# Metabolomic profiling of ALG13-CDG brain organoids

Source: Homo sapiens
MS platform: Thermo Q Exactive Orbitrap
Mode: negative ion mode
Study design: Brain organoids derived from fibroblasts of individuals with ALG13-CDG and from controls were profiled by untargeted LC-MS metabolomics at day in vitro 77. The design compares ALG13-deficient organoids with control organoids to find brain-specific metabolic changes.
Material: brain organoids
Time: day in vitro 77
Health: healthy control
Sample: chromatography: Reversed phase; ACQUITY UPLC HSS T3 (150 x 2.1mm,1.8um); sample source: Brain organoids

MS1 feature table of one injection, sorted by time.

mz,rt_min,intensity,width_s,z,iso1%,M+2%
263.213,27.11,3.5e6,14,1,17,-
395.328,27.11,5.1e5,14,-,-,-
296.186,27.12,3.2e6,14,-,-,-
367.274,27.12,7.4e5,13,-,-,-
394.260,27.12,7.0e5,22,-,-,-
245.187,27.13,6.8e6,19,-,-,-
305.208,27.13,1.8e6,18,-,-,-
399.286,27.13,1.2e6,17,-,-,-
339.264,27.13,5.2e5,17,-,-,-
278.176,27.14,8.5e6,11,1,16,2
237.137,27.14,2.3e6,13,1,14,-
169.087,27.14,9.8e5,13,-,-,-
168.103,27.14,6.3e5,21,-,-,-
366.301,27.15,1.1e6,13,1,25,-
246.190,27.16,8.6e5,18,-,-,-
349.249,27.17,1.3e7,17,1,21,2
212.202,27.17,7.9e5,10,-,-,-
326.295,27.17,5.6e5,3,-,-,-
334.238,27.18,6.9e6,11,1,22,-
252.197,27.18,1.2e6,17,-,-,-
385.226,27.18,6.0e5,12,-,-,-
354.228,27.20,4.7e6,18,1,20,-
653.620,27.20,1.6e6,8,1,42,-
386.327,27.20,8.9e5,12,1,27,-
447.134,27.21,2.7e6,10,1,22,-
408.309,27.21,2.4e6,12,1,22,-
169.123,27.21,1.1e6,17,-,-,-
422.294,27.21,7.1e5,10,-,-,-
435.286,27.22,2.8e6,10,1,29,-
386.254,27.22,1.7e6,34,1,23,-
293.223,27.22,8.2e5,20,-,-,-
485.433,27.22,7.3e5,11,-,-,-
296.222,27.23,5.8e5,13,-,-,-
607.506,27.23,5.3e5,7,-,-,-
251.152,27.24,2.7e6,11,1,12,-
316.212,27.25,1.1e6,15,1,22,-
325.158,27.25,8.6e5,10,-,-,-
329.244,27.26,3.7e6,11,1,17,-
227.213,27.26,9.7e5,11,-,-,-
323.186,27.26,1.4e6,11,1,16,-
375.278,27.28,4.7e6,14,1,22,31
252.160,27.28,2.0e6,21,1,15,-
666.615,27.28,1.5e6,9,1,42,-
169.048,27.28,1.0e6,291,-,-,-
190.124,27.28,8.7e5,14,-,-,-
364.260,27.28,7.8e5,11,-,-,-
426.322,27.28,6.1e5,14,-,-,-
238.181,27.32,1.6e6,14,-,-,-
401.329,27.32,9.6e5,15,-,-,-
234.150,27.32,8.7e5,16,-,-,-
267.208,27.32,6.2e5,13,-,-,-
595.506,27.32,5.2e5,6,-,-,-
370.223,27.33,8.8e5,23,-,-,-
213.197,27.33,7.0e5,14,-,-,-
328.212,27.34,5.2e6,13,1,18,-
609.522,27.34,1.5e6,6,1,40,-
385.307,27.34,1.2e6,18,-,-,-
225.169,27.35,7.1e5,16,-,-,-
330.228,27.37,3.6e6,26,1,19,-
270.207,27.38,5.1e6,18,1,15,-
339.301,27.38,2.5e6,20,1,19,-
318.183,27.38,2.4e6,14,-,-,-
283.110,27.38,1.4e6,9,-,-,-
320.180,27.38,8.0e5,14,-,-,-
495.344,27.38,5.7e5,15,-,-,-
265.200,27.38,5.5e5,18,-,-,-
299.233,27.39,3.1e6,21,1,16,-
312.179,27.40,2.9e6,12,1,16,-
513.391,27.41,3.2e6,9,1,30,-
126.129,27.41,2.5e6,12,-,-,-
570.486,27.41,1.8e6,8,1,34,-
329.208,27.41,7.3e5,13,-,-,-
501.391,27.41,5.6e5,7,-,-,-
461.359,27.41,5.2e5,7,-,-,-
510.364,27.42,7.5e5,14,-,-,-
396.323,27.42,6.9e5,13,-,-,-
389.301,27.42,6.2e5,12,-,-,-
499.375,27.43,7.7e5,9,-,-,-
226.181,27.44,7.8e5,33,-,-,-
509.360,27.45,2.4e6,14,-,-,-
315.265,27.45,5.6e5,25,-,-,-
444.308,27.45,5.5e5,20,-,-,-
328.249,27.46,1.5e6,20,-,-,-
362.280,27.47,1.6e6,12,-,-,-
290.176,27.48,1.7e6,10,1,18,-
511.376,27.48,5.1e5,13,-,-,-
285.116,27.49,6.4e5,9,-,-,-
393.275,27.49,6.7e5,29,-,-,-
222.150,27.50,1.3e6,43,-,-,-
250.181,27.51,1.1e6,17,-,-,-
254.212,27.52,1.8e6,13,1,14,-
314.233,27.53,2.2e6,14,1,19,-
193.123,27.54,3.8e6,13,1,12,-
206.155,27.55,1.2e7,13,1,14,-
413.338,27.55,5.0e5,15,-,-,-
337.285,27.57,4.0e6,14,-,-,-
410.254,27.57,6.8e5,59,-,-,-
300.217,27.58,1.4e6,14,1,17,-
313.249,27.58,1.3e6,12,1,23,-
348.217,27.58,1.1e6,12,1,24,-
287.222,27.58,1.0e6,13,-,-,-
381.275,27.60,9.0e6,10,1,22,2
297.218,27.60,3.0e6,21,1,17,-
338.289,27.60,8.7e5,14,-,-,-
293.187,27.60,7.0e5,15,-,-,-
343.259,27.61,3.7e6,14,1,18,-
292.191,27.61,2.5e6,10,1,20,-
317.199,27.61,1.4e6,12,1,15,32
508.376,27.61,1.1e6,9,1,33,-
341.244,27.62,1.6e7,12,1,19,2
281.223,27.62,8.0e6,12,1,18,-
268.228,27.62,7.5e5,24,-,-,-
315.228,27.63,9.7e5,14,-,-,-
277.180,27.64,2.2e6,9,-,-,-
294.207,27.65,1.6e6,14,1,17,-
321.254,27.65,1.3e6,12,1,25,-
327.228,27.67,1.1e6,14,1,20,-
357.311,27.67,5.1e5,17,-,-,-
100.934,27.68,7.1e6,168,-,-,-
394.260,27.70,2.8e6,14,1,22,-
316.249,27.70,1.9e6,13,1,20,13
345.239,27.70,4.9e5,20,-,-,-
421.270,27.71,5.7e5,21,-,-,-
271.191,27.71,5.3e5,9,-,-,-
282.198,27.72,5.0e5,7,-,-,-
283.191,27.73,6.7e5,12,-,-,-
437.338,27.73,1.4e6,26,1,28,-
564.439,27.73,9.8e5,6,1,29,-
408.309,27.73,9.6e5,14,-,-,-
130.944,27.74,1.7e7,12,-,-,-
212.166,27.74,2.9e6,14,1,12,-
73.030,27.74,2.6e6,162,-,-,-
565.423,27.74,2.0e6,7,1,37,-
579.511,27.75,7.0e5,7,1,29,-
253.200,27.75,6.1e5,15,-,-,-
192.139,27.76,7.7e6,14,1,13,-
338.233,27.76,5.4e6,13,1,19,-
364.209,27.76,2.0e6,12,1,19,-
279.244,27.77,2.1e6,13,1,19,-
172.134,27.77,2.0e6,13,1,12,-
268.155,27.77,6.7e5,15,-,-,-
358.259,27.78,2.7e6,13,1,18,-
277.144,27.78,1.9e6,35,-,-,-
249.153,27.79,5.5e5,18,-,-,-
409.343,27.80,1.0e7,12,1,25,3
248.080,27.80,8.9e5,14,-,-,-
250.145,27.80,7.8e5,18,-,-,-
272.223,27.81,2.8e6,14,1,16,-
256.228,27.81,1.3e6,17,1,18,-
239.165,27.81,6.6e5,10,-,-,-
337.249,27.82,2.1e6,15,-,-,-
332.186,27.82,1.4e6,16,-,-,-
373.270,27.82,7.8e5,32,-,-,-
395.364,27.82,5.4e5,20,-,-,-
295.239,27.83,1.0e6,22,1,21,-
497.167,27.85,1.3e6,14,-,-,-
307.202,27.85,6.6e5,12,-,-,-
371.327,27.85,6.5e5,16,-,-,-
294.218,27.85,5.8e5,14,-,-,-
426.322,27.87,6.4e5,9,-,-,-
397.270,27.88,8.7e5,54,1,24,-
288.218,27.88,6.7e5,14,-,-,-
371.254,27.89,1.2e6,17,-,-,-
396.275,27.91,1.5e6,26,-,-,-
335.270,27.93,9.9e5,51,-,-,-
311.234,27.93,7.3e5,31,-,-,-
366.264,27.93,6.4e5,10,-,-,-
395.291,27.94,3.2e6,18,1,23,-
437.302,27.94,1.2e6,20,-,-,-
427.318,27.94,8.1e5,21,-,-,-
445.200,27.94,6.4e5,10,-,-,-
294.243,27.96,7.6e5,12,-,-,-
484.412,27.96,7.1e5,13,-,-,-
308.223,27.99,2.5e6,13,1,21,-
130.944,28.02,1.7e7,26,-,-,-
103.040,28.02,6.3e6,14,1,4,-
283.239,28.02,2.9e6,12,1,17,-
383.327,28.02,9.2e5,12,-,-,-
343.259,28.03,5.1e6,12,1,18,-
323.233,28.03,3.8e6,11,1,19,-
428.313,28.03,9.5e5,16,1,20,-
383.254,28.04,2.4e6,13,1,23,-
357.239,28.06,1.4e6,16,1,21,-
259.181,28.06,1.1e6,11,-,-,-
302.233,28.06,5.2e5,11,-,-,-
359.254,28.07,2.2e6,16,1,21,-
320.222,28.07,1.4e6,31,-,-,-
413.302,28.08,3.0e6,17,1,23,-
353.280,28.08,2.0e6,17,1,21,-
263.213,28.09,6.1e6,11,1,18,-
355.259,28.09,2.7e6,26,1,19,-
338.233,28.10,7.7e6,10,1,19,-
249.149,28.10,2.1e6,10,1,15,-
262.181,28.10,9.8e5,32,-,-,-
207.150,28.10,7.3e5,20,-,-,-
171.139,28.11,9.5e6,14,1,10,-
194.155,28.11,5.4e5,20,-,-,-
311.270,28.12,1.1e6,16,1,22,-
281.223,28.13,1.3e7,11,1,16,-
317.200,28.13,1.1e6,10,-,-,-
